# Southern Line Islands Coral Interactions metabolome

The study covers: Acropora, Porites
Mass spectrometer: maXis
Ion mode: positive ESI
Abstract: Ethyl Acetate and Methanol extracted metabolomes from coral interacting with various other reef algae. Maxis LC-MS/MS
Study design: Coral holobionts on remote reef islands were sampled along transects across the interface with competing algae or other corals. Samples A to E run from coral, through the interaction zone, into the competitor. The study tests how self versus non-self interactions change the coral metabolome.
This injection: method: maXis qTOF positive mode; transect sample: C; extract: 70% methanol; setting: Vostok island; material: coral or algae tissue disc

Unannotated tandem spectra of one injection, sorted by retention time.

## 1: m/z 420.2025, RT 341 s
m/e	Int.
80.065	0.392
108.020	0.270
108.080	0.259
162.061	0.281
201.054	0.317
245.095	0.275
251.104	0.265
276.267	0.836
277.277	0.286
279.163	0.259
322.994	0.751
324.001	0.296
366.029	1.000
380.868	0.270
401.116	0.296
403.242	0.296
418.064	0.344
418.219	0.281

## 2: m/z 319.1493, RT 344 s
m/e	Int.
94.071	0.350
136.929	0.632
149.129	0.393
169.049	0.333
179.135	0.359
197.103	0.350
201.085	0.350
203.100	0.342
209.150	1.000
215.080	0.419
232.000	0.487
233.155	0.444
237.857	0.402
246.111	0.393
251.921	0.427
253.107	0.359
283.939	0.444
289.134	0.410

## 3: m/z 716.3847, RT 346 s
m/e	Int.
95.088	0.135
108.080	0.146
119.085	0.094
189.157	0.089
259.242	0.526
262.251	0.089
263.267	0.113
276.267	1.000
277.168	0.091
277.270	0.283
280.264	0.113
294.276	0.344
315.933	0.128
350.986	0.098
386.125	0.104
437.187	0.333
534.991	0.109
554.302	0.096

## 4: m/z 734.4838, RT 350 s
m/e	Int.
206.212	0.064
245.014	0.081
249.137	0.059
259.170	0.069
275.118	0.076
292.716	0.059
324.176	0.059
337.933	0.071
348.140	0.064
437.192	1.000
438.198	0.284
439.192	0.166
439.519	0.068
490.135	0.079
494.144	0.062
529.198	0.084
636.065	0.083
643.410	0.074

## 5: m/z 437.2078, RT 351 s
m/e	Int.
125.105	0.842
164.112	0.754
182.034	0.825
185.019	0.825
193.081	0.877
195.069	0.719
215.173	0.947
229.060	0.807
279.177	0.701
285.077	1.000
286.915	0.982
295.149	0.719
298.974	0.789
303.027	0.789
331.875	0.789
363.335	0.842
393.095	0.719
413.078	0.684

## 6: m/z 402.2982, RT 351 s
m/e	Int.
102.057	0.162
109.103	0.142
158.115	0.110
158.992	0.135
174.075	0.575
174.099	0.125
183.075	0.122
230.138	0.750
231.144	0.243
250.902	0.122
275.864	0.130
286.201	1.000
287.201	0.280
308.904	0.157
335.155	0.137
342.263	0.420
343.273	0.198
348.872	0.122

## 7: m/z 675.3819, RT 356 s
m/e	Int.
106.955	0.337
113.095	0.276
131.080	0.454
173.131	0.429
229.153	0.288
229.193	0.491
243.210	0.497
261.217	1.000
318.258	0.282
335.254	0.337
353.272	0.497
379.382	0.276
437.203	0.706
437.252	0.325
437.505	0.288
502.774	0.288
515.822	0.282
673.328	0.294

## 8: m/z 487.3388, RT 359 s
m/e	Int.
107.087	0.561
145.100	0.500
147.041	0.573
197.089	0.573
235.130	0.622
272.010	0.561
275.177	0.622
277.140	1.000
279.043	0.524
300.079	0.622
313.884	0.585
314.148	0.585
332.873	0.622
359.664	0.524
369.889	0.536
405.026	0.512
445.288	0.524
449.159	0.512

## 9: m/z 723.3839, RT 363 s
m/e	Int.
142.934	0.260
164.927	0.279
253.191	0.260
263.123	0.279
324.104	0.242
333.208	0.236
382.217	0.249
400.195	0.236
409.208	0.230
437.198	1.000
438.195	0.230
453.178	0.249
492.659	0.255
521.961	0.309
539.310	0.267
555.594	0.291
581.601	0.249
677.369	0.333

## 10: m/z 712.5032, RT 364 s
m/e	Int.
119.088	0.062
157.063	0.053
226.279	0.068
245.233	0.054
250.251	0.111
252.197	0.060
280.029	0.054
280.263	1.000
281.263	0.378
282.268	0.059
298.273	0.177
299.294	0.075
363.085	0.069
436.208	0.057
437.190	0.110
455.119	0.070
585.385	0.069
709.925	0.059

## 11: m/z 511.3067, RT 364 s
m/e	Int.
104.110	0.659
107.085	0.403
113.059	0.418
132.101	0.643
147.111	0.589
191.048	0.442
215.183	0.666
216.870	0.442
219.054	0.395
230.055	0.403
259.201	0.790
263.068	0.457
297.966	0.426
298.283	0.442
347.172	0.395
347.673	0.403
374.155	0.395
509.275	1.000

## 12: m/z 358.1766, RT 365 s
m/e	Int.
142.054	0.248
155.032	0.243
156.037	0.589
158.995	0.257
181.045	0.262
196.117	0.313
205.114	0.365
219.027	0.304
237.063	0.257
243.108	0.248
244.114	0.271
263.119	0.271
274.900	0.257
277.138	1.000
278.141	0.252
293.049	0.425
311.065	0.491
341.900	0.257

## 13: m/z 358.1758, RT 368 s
m/e	Int.
135.057	0.271
145.813	0.266
146.022	0.280
156.035	0.816
158.998	0.295
159.115	0.246
176.166	0.251
196.111	1.000
198.110	0.285
219.052	0.261
228.057	0.744
231.101	0.251
237.063	0.478
261.057	0.251
277.142	0.715
317.173	0.309
335.192	0.304
335.256	0.304

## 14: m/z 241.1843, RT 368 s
m/e	Int.
107.087	0.299
111.040	0.238
119.086	0.245
123.080	0.231
125.096	0.272
132.140	0.292
139.004	0.259
143.076	0.252
152.030	0.306
156.079	0.259
158.100	0.265
166.073	0.252
170.093	0.224
171.103	1.000
172.108	0.320
173.978	0.272
175.881	0.299
184.113	0.259

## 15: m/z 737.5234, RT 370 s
m/e	Int.
175.135	0.519
217.119	0.456
250.162	0.557
278.137	0.430
349.088	0.494
359.789	0.544
365.166	0.646
437.085	0.532
437.191	1.000
438.180	0.430
474.175	0.430
511.465	0.532
563.593	0.621
577.255	0.456
579.251	0.532
604.819	0.519
611.692	0.468
641.735	0.633

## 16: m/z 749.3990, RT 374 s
m/e	Int.
183.038	0.965
226.950	0.625
332.253	0.607
378.208	0.643
387.109	0.750
437.191	1.000
444.087	0.697
476.323	0.839
481.201	0.661
481.240	0.661
485.897	0.643
511.348	0.661
523.212	0.643
533.273	0.679
536.268	0.625
612.987	0.697
617.218	0.661
655.186	0.643

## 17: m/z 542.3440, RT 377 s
m/e	Int.
104.106	0.351
111.078	0.127
125.003	0.119
184.072	1.000
185.080	0.127
199.033	0.189
213.048	0.124
258.112	0.122
265.216	0.130
279.110	0.119
289.155	0.122
355.037	0.130
371.156	0.122
391.184	0.135
435.780	0.132
481.231	0.305
539.304	0.203
539.388	0.116

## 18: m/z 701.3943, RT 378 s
m/e	Int.
85.876	0.571
190.053	0.488
242.010	0.500
315.165	0.488
350.673	0.655
365.999	0.512
383.155	0.500
392.321	0.524
397.249	0.488
402.204	0.500
437.192	1.000
438.213	0.857
443.139	0.548
490.778	0.512
522.265	0.476
639.075	0.524
684.832	0.702
699.391	0.774

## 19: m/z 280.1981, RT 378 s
m/e	Int.
96.012	0.118
111.099	0.131
133.082	0.118
136.925	0.142
149.034	0.160
150.094	0.222
151.097	0.171
152.105	0.206
154.942	0.136
160.983	0.160
180.956	0.123
182.119	0.131
184.077	0.126
195.086	0.206
202.015	0.120
205.042	0.115
223.155	0.118
224.129	1.000

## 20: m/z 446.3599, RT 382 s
m/e	Int.
98.096	0.110
113.059	0.105
144.099	0.174
181.056	0.110
207.099	0.093
214.066	0.107
236.148	1.000
237.150	0.174
238.161	0.107
243.111	0.134
267.128	0.117
274.105	0.093
283.239	0.103
303.839	0.126
306.175	0.093
333.146	0.093
426.005	0.146
428.333	0.148

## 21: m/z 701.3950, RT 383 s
m/e	Int.
105.068	0.672
125.056	0.705
246.124	1.000
271.138	0.738
316.199	0.672
321.052	0.705
347.189	0.771
355.168	0.639
377.210	0.623
427.156	0.639
432.276	0.656
437.194	0.853
438.206	0.787
439.190	0.738
522.193	0.639
555.763	0.689
580.924	0.689
591.952	0.754

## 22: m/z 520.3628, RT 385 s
m/e	Int.
102.054	0.116
119.086	0.151
124.995	0.119
137.128	0.126
175.156	0.114
184.073	1.000
205.042	0.114
211.140	0.119
219.041	0.126
239.127	0.126
248.041	0.114
263.087	0.116
293.054	0.146
302.145	0.323
362.057	0.121
448.805	0.119
481.230	0.184
520.359	0.338

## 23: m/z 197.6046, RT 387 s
m/e	Int.
116.975	0.357
120.087	0.329
121.053	0.357
127.036	0.371
129.056	0.336
138.066	0.602
138.967	0.336
139.058	0.581
144.073	0.371
147.073	0.329
150.069	0.343
155.084	0.378
156.080	0.448
156.963	0.336
159.080	0.413
163.081	0.434
165.085	0.364
177.084	1.000

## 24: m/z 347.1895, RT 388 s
m/e	Int.
131.019	0.536
146.957	0.526
147.041	0.474
163.152	0.454
205.005	0.454
228.052	0.536
234.009	0.474
234.191	0.526
240.097	0.464
265.141	0.443
266.140	0.536
267.138	0.464
271.174	0.556
277.076	0.526
286.307	0.701
303.254	0.454
331.262	1.000
331.299	0.454

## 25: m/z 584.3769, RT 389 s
m/e	Int.
171.027	0.259
242.282	0.698
277.129	0.254
286.312	0.238
292.917	0.302
304.137	0.296
317.119	0.254
321.233	0.238
336.245	0.270
377.187	0.243
380.169	0.249
429.199	0.259
431.180	0.238
481.250	0.614
521.277	0.254
525.283	0.910
526.294	1.000
527.294	0.402

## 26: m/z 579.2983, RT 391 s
m/e	Int.
109.121	0.415
111.120	0.385
121.108	0.362
155.012	0.362
195.108	0.715
200.217	0.362
215.065	0.354
230.994	0.346
259.169	0.354
337.205	0.362
341.145	0.346
353.264	1.000
354.272	0.569
358.152	0.446
416.304	0.346
426.522	0.369
481.274	0.354
513.299	0.646

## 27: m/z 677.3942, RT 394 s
m/e	Int.
104.107	0.747
107.087	0.761
149.025	0.789
289.154	0.690
314.280	0.676
321.212	0.704
335.173	0.648
339.296	0.704
389.270	0.676
390.661	0.704
408.295	1.000
411.333	0.648
412.092	0.662
413.265	0.943
422.283	0.690
467.744	0.634
478.189	0.648
537.292	0.718

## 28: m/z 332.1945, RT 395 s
m/e	Int.
73.970	0.416
98.981	0.407
121.101	0.628
125.065	0.504
129.013	0.398
130.998	0.381
131.083	0.442
148.115	0.496
157.065	0.407
158.200	0.398
176.106	0.425
177.027	1.000
221.920	0.469
237.112	0.363
240.273	0.469
289.158	0.761
296.331	0.708
318.237	0.381

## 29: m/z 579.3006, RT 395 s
m/e	Int.
104.107	0.156
105.113	0.156
221.132	0.167
223.233	0.207
230.995	0.281
249.002	0.156
263.219	0.170
308.163	0.196
315.017	0.204
339.295	0.156
353.265	1.000
367.208	0.156
384.259	0.159
429.268	0.178
488.321	0.159
525.324	0.174
562.376	0.292
577.376	0.233

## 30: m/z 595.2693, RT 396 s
m/e	Int.
104.108	1.000
123.054	0.472
144.071	0.562
159.117	0.483
164.084	0.562
210.077	0.596
242.283	0.483
264.965	0.719
286.315	0.494
300.979	0.494
301.154	0.640
301.187	0.573
314.294	0.551
317.179	0.562
332.180	0.505
357.004	0.562
407.948	0.494
456.942	0.573

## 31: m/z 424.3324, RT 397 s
m/e	Int.
104.109	0.191
108.019	0.214
117.981	0.202
126.031	1.000
136.932	0.214
157.123	0.195
163.980	0.195
164.046	0.307
182.053	0.463
183.059	0.214
205.202	0.210
242.285	0.265
252.912	0.195
256.001	0.195
268.947	0.234
340.213	0.195
376.273	0.226
406.305	0.557

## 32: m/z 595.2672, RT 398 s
m/e	Int.
120.966	0.775
184.076	0.775
204.020	0.823
208.001	0.710
242.282	0.758
243.306	0.839
251.139	1.000
263.197	0.871
282.979	1.000
311.154	0.775
313.280	0.952
380.301	0.742
447.243	0.726
449.953	0.726
464.654	0.791
491.233	0.726
535.227	0.726
555.186	0.855

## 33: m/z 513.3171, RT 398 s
m/e	Int.
98.987	0.707
104.108	1.000
118.121	0.776
132.094	0.793
199.036	0.776
234.143	0.793
235.131	0.966
236.133	0.724
249.191	1.000
268.170	0.742
273.177	0.742
291.158	0.742
296.076	0.880
343.215	0.759
359.057	0.811
371.239	0.776
453.278	0.897
511.591	0.828

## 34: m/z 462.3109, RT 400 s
m/e	Int.
120.966	0.541
168.987	0.160
176.992	0.173
196.994	0.160
203.140	0.148
209.023	0.157
230.143	0.151
337.276	0.192
339.288	0.396
343.265	0.377
349.902	0.201
401.246	0.198
417.247	0.223
419.251	1.000
420.258	0.296
421.258	0.148
431.775	0.176
442.349	0.151

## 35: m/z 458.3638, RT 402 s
m/e	Int.
176.993	0.337
195.008	0.148
199.053	0.142
230.138	0.352
231.246	0.180
240.131	0.151
242.977	0.180
286.198	0.447
319.203	0.148
319.377	0.154
339.290	0.204
342.265	0.790
346.215	0.225
360.949	0.157
367.074	0.154
399.860	0.166
417.238	0.358
419.253	1.000

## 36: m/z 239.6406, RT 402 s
m/e	Int.
109.067	0.346
111.078	0.323
115.053	0.309
118.914	0.353
135.115	0.302
136.931	1.000
137.961	0.360
142.066	0.382
152.119	0.397
154.942	0.971
169.928	0.272
170.998	0.302
176.965	0.265
181.125	0.382
186.106	0.279
188.026	0.485
192.879	0.279
225.077	0.316

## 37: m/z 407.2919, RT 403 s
m/e	Int.
120.078	0.360
132.106	0.388
147.044	0.590
152.045	0.367
160.123	0.331
204.120	0.338
207.145	0.338
222.122	0.532
231.031	0.360
239.087	0.338
260.129	0.338
286.282	0.417
307.200	0.353
318.190	0.338
389.265	1.000
390.265	0.554
405.291	0.453
405.301	0.345

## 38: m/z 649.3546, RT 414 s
m/e	Int.
104.107	0.342
125.080	0.250
131.084	0.277
155.010	0.668
201.168	0.288
218.203	0.266
219.174	0.250
256.300	0.255
279.167	0.283
281.172	0.255
307.220	0.272
315.289	0.277
338.690	0.304
365.128	0.348
365.265	0.315
389.301	1.000
421.248	0.277
616.275	0.255

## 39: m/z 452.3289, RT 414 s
m/e	Int.
98.096	0.156
98.983	0.166
101.877	0.101
118.056	0.103
139.041	0.097
147.044	0.111
155.011	0.219
261.134	0.097
280.298	1.000
280.992	0.097
281.301	0.415
292.705	0.107
298.309	0.132
299.317	0.215
314.025	0.097
368.184	0.103
379.288	0.101
385.414	0.113

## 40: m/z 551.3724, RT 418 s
m/e	Int.
48.984	0.263
119.051	0.246
174.113	0.653
184.070	1.000
197.104	0.229
212.157	0.229
233.111	0.254
236.142	0.212
238.174	0.208
252.048	0.250
254.075	0.301
296.978	0.203
301.167	0.208
364.212	0.203
389.414	0.212
480.865	0.250
548.381	0.267
549.365	0.225

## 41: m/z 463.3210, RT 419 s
m/e	Int.
133.066	0.563
183.048	0.500
191.141	0.458
235.020	0.500
253.130	0.458
268.066	0.458
290.160	0.510
292.299	0.979
298.956	0.469
301.135	0.490
310.303	1.000
377.222	0.802
388.013	0.531
406.240	0.552
418.300	0.500
420.260	0.469
428.278	1.000
445.775	0.490

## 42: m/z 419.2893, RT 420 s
m/e	Int.
142.060	0.563
157.053	0.525
184.989	0.613
198.958	0.550
250.087	0.638
262.132	0.613
289.141	0.575
293.135	0.563
293.193	0.712
333.165	1.000
341.182	0.588
350.245	0.638
356.865	0.588
359.224	0.550
361.280	0.600
382.174	0.600
402.316	0.600
417.283	0.550

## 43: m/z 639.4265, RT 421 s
m/e	Int.
113.071	0.640
123.063	0.600
132.999	0.627
249.238	0.587
269.217	0.680
270.316	0.600
279.160	0.573
293.161	0.573
301.139	0.653
315.197	0.600
331.259	0.640
363.206	0.560
365.141	0.813
365.198	0.600
367.204	1.000
468.937	0.680
540.312	0.786
610.444	0.693

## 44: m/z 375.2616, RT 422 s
m/e	Int.
113.029	0.634
136.930	0.592
136.988	0.606
161.140	0.831
193.023	0.592
202.108	0.662
213.050	0.775
221.058	0.578
225.128	0.662
247.246	0.606
253.063	0.634
259.852	0.620
265.053	0.733
292.096	0.775
294.185	0.592
313.200	0.606
316.195	0.578
373.218	1.000

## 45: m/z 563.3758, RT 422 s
m/e	Int.
181.049	0.156
185.133	0.086
225.116	0.086
251.025	0.078
266.790	0.095
270.315	0.340
271.322	0.114
278.287	0.085
291.232	0.124
293.173	1.000
294.176	0.245
295.172	0.108
325.155	0.088
339.302	0.080
455.114	0.080
491.281	0.083
549.703	0.093
563.368	0.111

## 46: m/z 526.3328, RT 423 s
m/e	Int.
125.000	0.240
181.050	0.162
184.071	0.945
205.133	0.198
236.141	0.224
253.105	0.179
258.287	0.312
270.312	0.425
271.319	0.286
277.175	0.166
303.311	0.175
316.138	0.166
327.200	0.169
341.304	1.000
342.308	0.497
351.281	0.234
352.290	0.250
469.212	0.169

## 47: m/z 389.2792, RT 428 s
m/e	Int.
109.100	0.557
114.055	0.519
138.101	0.595
141.024	0.544
149.027	1.000
164.063	0.532
178.932	0.494
178.988	0.519
193.105	0.519
223.095	0.532
226.150	0.544
240.023	0.570
250.180	0.532
271.927	0.760
293.171	0.620
300.903	0.557
322.875	0.570
386.336	0.582

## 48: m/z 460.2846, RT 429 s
m/e	Int.
121.061	0.531
128.042	0.469
139.048	0.531
139.071	0.663
156.071	0.479
163.112	0.602
171.013	0.490
171.060	0.490
196.129	0.521
202.126	0.847
207.018	0.531
213.073	0.510
215.015	0.490
220.135	0.490
248.138	0.490
301.155	0.551
400.247	1.000
421.116	0.479

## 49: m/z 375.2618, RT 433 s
m/e	Int.
64.033	1.000
109.063	0.804
111.042	0.961
131.089	0.981
135.117	0.882
136.148	0.843
136.923	0.941
149.128	0.863
201.110	0.784
205.081	0.784
222.976	0.804
263.102	0.784
264.116	0.902
289.150	0.784
304.178	0.922
305.012	0.863
308.952	0.941
355.733	1.000

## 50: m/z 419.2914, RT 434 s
m/e	Int.
127.035	0.500
129.071	0.414
134.052	0.405
145.102	0.422
155.845	0.440
170.998	0.448
179.153	0.457
241.970	0.742
246.999	0.534
307.110	0.638
333.166	0.534
349.027	0.474
359.190	0.483
375.896	0.466
377.164	1.000
379.176	0.440
417.193	0.483
417.291	0.853

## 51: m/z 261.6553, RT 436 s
m/e	Int.
98.973	0.279
102.931	0.354
104.923	0.326
118.919	0.503
120.990	0.292
123.125	0.320
136.931	1.000
141.074	0.286
154.939	0.292
171.903	0.299
179.021	0.306
187.066	0.292
189.155	0.286
212.070	0.286
221.076	0.313
227.080	0.299
242.156	0.326
243.195	0.292

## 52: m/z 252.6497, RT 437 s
m/e	Int.
93.070	0.169
118.920	0.542
123.083	0.173
136.930	1.000
145.971	0.177
154.941	0.988
162.952	0.209
172.955	0.369
174.942	0.297
176.963	0.201
185.998	0.185
192.962	0.193
194.053	0.221
199.987	0.173
203.041	0.177
210.972	0.173
212.982	0.297
221.124	0.173

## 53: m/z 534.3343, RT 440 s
m/e	Int.
49.061	0.067
120.965	0.083
189.984	0.116
207.994	0.076
222.992	0.069
263.124	0.099
266.136	0.078
267.158	0.074
293.170	0.300
367.317	0.239
369.215	0.062
429.270	0.237
430.273	0.081
447.283	1.000
448.285	0.354
489.284	0.091
531.382	0.380
532.389	0.116

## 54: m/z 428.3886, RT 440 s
m/e	Int.
97.063	0.495
137.136	0.551
144.102	0.439
148.124	0.477
165.135	0.449
190.088	0.430
208.973	0.402
210.967	0.430
267.267	0.505
294.310	0.402
311.292	1.000
349.283	0.776
349.707	0.542
355.891	0.439
370.302	0.411
372.233	0.402
375.317	0.430
422.260	0.495

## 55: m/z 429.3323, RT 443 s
m/e	Int.
104.105	0.884
144.099	0.904
153.124	0.846
177.068	1.000
177.174	0.981
185.114	0.827
192.964	0.846
195.121	0.923
218.997	0.923
283.158	0.865
292.889	0.846
296.051	0.884
314.155	0.961
315.218	1.000
317.228	0.846
359.181	0.942
381.298	0.884
389.243	0.923

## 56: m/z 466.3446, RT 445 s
m/e	Int.
105.068	0.126
108.018	0.126
112.972	0.159
125.002	0.137
147.029	0.148
181.084	0.137
189.088	0.126
194.058	0.137
201.057	0.162
264.120	0.134
294.313	1.000
295.318	0.518
312.325	0.216
313.324	0.189
447.331	0.200
463.308	0.200
463.349	0.142
464.327	0.153

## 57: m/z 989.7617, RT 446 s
m/e	Int.
104.109	0.070
510.391	1.000
511.396	0.245
512.393	0.054
532.370	0.111
533.373	0.056

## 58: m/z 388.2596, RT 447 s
m/e	Int.
104.107	0.339
148.109	0.710
149.095	0.587
149.120	0.397
167.109	0.537
174.114	0.372
176.109	1.000
185.081	0.471
192.956	0.388
194.114	0.347
196.986	0.380
202.983	0.363
206.203	0.363
272.818	0.363
276.122	0.644
277.120	0.496
348.258	0.355
386.294	0.512

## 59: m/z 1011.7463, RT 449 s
m/e	Int.
104.104	0.095
157.125	0.082
234.188	0.097
302.210	0.088
349.176	0.080
440.387	0.080
463.371	0.074
473.291	0.078
473.322	0.110
510.390	0.318
512.403	0.076
516.871	0.084
529.307	0.074
532.371	1.000
533.252	0.071
533.376	0.451
550.323	0.073
829.206	0.080

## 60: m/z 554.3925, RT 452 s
m/e	Int.
106.064	0.251
276.195	0.288
277.135	0.246
286.312	0.251
290.214	1.000
325.262	0.257
329.169	0.335
342.057	0.251
374.135	0.257
376.321	0.246
398.166	0.283
400.385	0.257
483.302	0.309
485.203	0.262
543.388	0.257
551.288	0.251
551.331	0.277
552.376	0.293

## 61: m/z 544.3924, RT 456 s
m/e	Int.
104.107	0.302
142.123	0.097
180.959	0.105
195.058	0.094
238.115	0.101
292.158	0.142
310.165	0.099
341.693	0.096
372.230	0.111
374.224	0.113
408.253	0.101
411.744	0.097
485.305	1.000
486.299	0.404
487.316	0.201
488.293	0.138
505.325	0.156
541.270	0.096

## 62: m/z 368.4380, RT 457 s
m/e	Int.
99.043	0.521
121.100	0.490
122.099	0.596
125.109	0.521
148.108	0.787
148.129	0.479
149.095	0.670
158.095	0.500
167.032	0.553
171.037	0.596
176.107	0.755
181.080	0.500
194.114	1.000
212.131	0.893
255.141	0.500
279.090	0.510
324.325	0.585
343.218	0.724

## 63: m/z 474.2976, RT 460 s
m/e	Int.
134.039	0.641
161.065	0.587
181.093	0.620
193.122	0.891
202.123	0.880
205.116	0.641
236.984	0.587
238.145	1.000
260.109	0.543
277.046	0.565
281.012	0.696
281.185	0.663
293.067	0.576
317.218	0.576
393.305	0.891
413.244	0.609
457.224	0.543
457.334	0.576

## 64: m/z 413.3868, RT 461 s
m/e	Int.
98.973	0.491
101.099	0.528
109.098	0.481
121.062	0.491
161.992	0.415
179.081	0.472
193.194	0.453
216.155	0.424
222.101	0.406
232.922	0.434
267.124	0.509
283.194	0.453
301.218	0.462
327.333	1.000
339.331	0.604
344.243	0.415
382.356	0.509
385.015	0.443

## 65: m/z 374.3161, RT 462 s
m/e	Int.
119.088	0.757
123.041	0.686
143.112	0.715
144.090	0.686
159.115	0.672
179.142	0.657
183.115	1.000
183.156	0.743
193.081	0.700
210.092	0.843
239.096	0.672
249.115	0.700
251.197	0.914
262.145	0.700
307.206	0.657
317.211	0.729
317.254	0.757
323.091	0.700

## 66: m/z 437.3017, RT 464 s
m/e	Int.
107.085	0.202
137.096	0.186
154.121	0.182
160.098	0.186
175.109	0.186
178.116	0.190
179.106	0.178
203.013	0.190
210.143	0.178
211.059	0.190
215.139	0.217
254.065	0.190
288.201	0.178
341.173	0.287
403.278	1.000
404.274	0.209
435.103	0.217
435.306	0.252

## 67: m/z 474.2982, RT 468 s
m/e	Int.
105.074	0.295
119.084	0.434
148.123	0.283
174.128	0.451
175.119	0.382
202.123	1.000
220.134	0.411
221.133	0.491
238.143	0.769
301.204	0.283
302.135	0.665
303.138	0.347
316.393	0.301
361.421	0.283
380.301	0.283
414.262	0.509
415.260	0.520
458.334	0.289

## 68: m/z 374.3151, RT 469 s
m/e	Int.
123.078	0.522
137.056	0.316
149.139	0.284
154.074	0.329
168.072	0.264
169.051	0.542
169.109	0.271
173.136	0.348
179.144	1.000
180.159	0.400
185.049	0.381
197.115	0.271
199.073	0.264
218.156	0.316
228.145	0.297
238.137	0.297
253.152	0.271
299.731	0.277

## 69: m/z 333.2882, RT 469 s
m/e	Int.
101.057	0.073
117.064	0.084
129.081	0.071
149.027	0.071
152.106	0.079
165.093	0.074
175.067	0.073
178.122	0.110
199.078	0.083
201.077	0.073
203.018	0.083
224.128	1.000
242.915	0.079
252.187	0.071
253.193	0.079
267.164	0.079
305.213	0.078
331.208	0.103

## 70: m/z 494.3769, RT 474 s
m/e	Int.
98.989	0.156
109.063	0.153
137.060	0.162
142.028	0.178
169.189	0.153
183.068	0.204
184.073	0.166
185.081	0.334
203.086	0.156
207.063	0.150
225.073	0.207
275.085	0.172
299.194	0.239
322.344	1.000
323.146	0.153
323.344	0.299
340.359	0.420
476.335	0.178

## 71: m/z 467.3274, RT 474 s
m/e	Int.
122.983	0.324
140.993	1.000
165.082	0.356
183.070	0.219
234.112	0.219
237.161	0.210
247.159	0.205
263.135	0.265
267.160	0.205
294.307	0.306
312.329	0.224
339.295	0.228
380.258	0.228
399.721	0.205
414.300	0.205
415.054	0.210
420.175	0.224
446.367	0.215

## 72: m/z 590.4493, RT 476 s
m/e	Int.
98.906	0.428
101.059	0.420
101.097	0.393
108.088	1.000
119.088	0.509
135.101	0.420
137.105	0.866
175.131	0.491
195.147	0.393
266.186	0.554
281.146	0.402
333.278	0.696
334.277	0.580
425.307	0.580
466.995	0.464
513.289	0.437
587.407	0.411
588.343	0.884

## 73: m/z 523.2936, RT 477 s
m/e	Int.
104.109	1.000
118.119	0.467
123.103	0.505
126.097	0.543
135.986	0.467
164.922	0.600
181.074	0.533
229.090	0.419
240.102	0.600
255.093	0.457
283.205	0.467
361.305	0.419
410.195	0.438
449.236	0.905
464.200	0.429
520.304	0.552
521.311	0.552
523.292	0.629

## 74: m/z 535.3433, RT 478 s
m/e	Int.
188.111	0.368
197.190	0.392
250.109	0.352
307.186	0.408
315.796	0.376
351.166	0.376
355.262	0.360
367.196	0.592
367.319	0.360
423.212	0.416
439.119	0.360
448.282	0.464
459.367	0.560
473.316	0.360
474.297	0.504
488.709	0.360
517.329	0.376
533.369	1.000
